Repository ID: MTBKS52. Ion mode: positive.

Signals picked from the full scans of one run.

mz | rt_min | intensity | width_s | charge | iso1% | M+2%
185.985 | 0.04 | 8.1e0 | 3 | - | - | -
102.092 | 0.08 | 1.4e1 | 12 | - | - | -
159.963 | 0.11 | 1.2e1 | 5 | - | - | -
112.964 | 0.14 | 9.4e0 | 4 | - | - | -
117.937 | 0.24 | 2.3e1 | 6 | - | - | -
143.964 | 0.26 | 1.9e1 | 4 | - | - | -
158.007 | 0.26 | 1.2e1 | 6 | - | - | -
195.924 | 0.26 | 8.1e0 | 6 | - | - | -
143.959 | 0.28 | 2.0e1 | 6 | - | - | -
236.942 | 0.29 | 7.2e0 | 7 | - | - | -
113.965 | 0.34 | 5.6e1 | 26 | - | - | -
139.966 | 0.35 | 1.6e1 | 6 | - | - | -
135.945 | 0.36 | 1.7e1 | 8 | - | - | -
186.954 | 0.36 | 2.0e1 | 5 | - | - | -
130.967 | 0.37 | 3.3e1 | 22 | - | - | -
145.931 | 0.38 | 2.5e1 | 6 | - | - | -
112.961 | 0.38 | 9.1e0 | 4 | - | - | -
140.994 | 0.38 | 7.1e0 | 3 | - | - | -
102.094 | 0.39 | 1.4e1 | 7 | - | - | -
107.953 | 0.40 | 1.1e1 | 9 | - | - | -
145.936 | 0.42 | 3.0e1 | 3 | - | - | -
135.947 | 0.43 | 1.6e1 | 6 | - | - | -
143.961 | 0.45 | 2.0e1 | 9 | - | - | -
102.089 | 0.47 | 1.2e1 | 9 | - | - | -
117.936 | 0.48 | 3.0e1 | 11 | - | - | -
118.940 | 0.52 | 1.4e1 | 8 | - | - | -
145.932 | 0.55 | 2.6e1 | 3 | - | - | -
107.949 | 0.55 | 1.1e1 | 5 | - | - | -
135.945 | 0.56 | 1.8e1 | 3 | - | - | -
135.944 | 0.63 | 1.3e1 | 4 | - | - | -
186.964 | 0.63 | 1.8e1 | 4 | - | - | -
145.935 | 0.64 | 2.8e1 | 5 | - | - | -
128.951 | 0.65 | 2.9e1 | 5 | - | - | -
117.935 | 0.66 | 2.1e1 | 5 | - | - | -
102.092 | 0.66 | 1.5e1 | 6 | - | - | -
159.960 | 0.66 | 7.4e0 | 4 | - | - | -
143.960 | 0.67 | 2.0e1 | 4 | - | - | -
243.019 | 0.70 | 6.1e1 | 3 | - | - | -
524.908 | 0.70 | 6.1e1 | 4 | - | - | -
557.851 | 0.70 | 4.7e1 | 3 | - | - | -
105.007 | 0.70 | 2.8e1 | 4 | - | - | -
754.852 | 0.70 | 2.7e1 | 3 | - | - | -
327.894 | 0.70 | 2.7e1 | 4 | - | - | -
203.973 | 0.70 | 2.3e1 | 4 | - | - | -
186.959 | 0.70 | 2.2e1 | 5 | - | - | -
559.835 | 0.70 | 2.2e1 | 3 | - | - | -
153.036 | 0.70 | 2.2e1 | 4 | - | - | -
110.265 | 0.70 | 1.7e1 | 3 | - | - | -
101.026 | 0.70 | 1.1e1 | 4 | - | - | -
255.941 | 0.71 | 5.7e1 | 3 | - | - | -
100.026 | 0.71 | 5.3e1 | 4 | - | - | -
296.945 | 0.71 | 4.6e1 | 4 | - | - | -
215.918 | 0.71 | 4.4e1 | 3 | 1 | 23 | -
527.890 | 0.71 | 4.3e1 | 3 | - | - | -
170.068 | 0.71 | 3.5e1 | 3 | - | - | -
117.944 | 0.71 | 3.5e1 | 4 | - | - | -
558.828 | 0.71 | 2.6e1 | 4 | - | - | -
298.941 | 0.71 | 2.6e1 | 3 | - | - | -
130.018 | 0.71 | 2.3e1 | 4 | - | - | -
497.907 | 0.71 | 2.3e1 | 3 | - | - | -
185.961 | 0.71 | 2.3e1 | 3 | - | - | -
354.929 | 0.71 | 1.4e1 | 3 | - | - | -
752.853 | 0.71 | 1.2e1 | 3 | - | - | -
300.903 | 0.72 | 4.9e1 | 3 | - | - | -
442.872 | 0.72 | 3.2e1 | 3 | - | - | -
102.025 | 0.72 | 1.1e1 | 3 | - | - | -
386.924 | 0.73 | 4.1e1 | 3 | - | - | -
123.042 | 0.73 | 3.2e1 | 3 | - | - | -
132.996 | 0.73 | 3.0e1 | 4 | - | - | -
116.987 | 0.73 | 2.4e1 | 4 | - | - | -
328.902 | 0.73 | 1.2e1 | 4 | - | - | -
930.580 | 0.77 | 5.9e1 | 2 | - | - | -
998.533 | 0.78 | 5.8e1 | 3 | - | - | -
210.885 | 0.78 | 5.1e1 | 3 | - | - | -
1384.355 | 0.78 | 5.1e1 | 3 | - | - | -
947.561 | 0.78 | 5.0e1 | 3 | - | - | -
1159.459 | 0.78 | 4.2e1 | 3 | - | - | -
1158.470 | 0.78 | 3.6e1 | 4 | - | - | -
1268.423 | 0.78 | 3.6e1 | 2 | - | - | -
1034.515 | 0.79 | 6.3e1 | 3 | - | - | -
1292.394 | 0.79 | 6.2e1 | 3 | - | - | -
1082.495 | 0.79 | 6.0e1 | 3 | 1 | 100 | -
1458.300 | 0.79 | 4.7e1 | 2 | - | - | -
1251.407 | 0.79 | 4.3e1 | 3 | - | - | -
1173.430 | 0.79 | 4.1e1 | 3 | - | - | -
1335.380 | 0.79 | 3.5e1 | 3 | - | - | -
1678.217 | 0.79 | 2.8e1 | 3 | - | - | -
1344.344 | 0.80 | 4.4e1 | 3 | - | - | -
1244.404 | 0.80 | 3.8e1 | 3 | - | - | -
340.812 | 0.83 | 3.6e1 | 2 | - | - | -
176.893 | 0.83 | 3.4e1 | 6 | - | - | -
298.993 | 0.85 | 5.8e1 | 4 | - | - | -
120.068 | 0.85 | 4.6e1 | 4 | - | - | -
131.054 | 0.85 | 3.0e1 | 4 | - | - | -
118.088 | 0.87 | 4.3e1 | 4 | - | - | -
247.060 | 0.87 | 2.7e1 | 3 | - | - | -
203.056 | 0.88 | 3.4e1 | 3 | - | - | -
277.033 | 0.89 | 2.3e1 | 3 | - | - | -
109.027 | 0.90 | 1.1e1 | 3 | - | - | -
255.099 | 0.90 | 1.8e1 | 4 | - | - | -
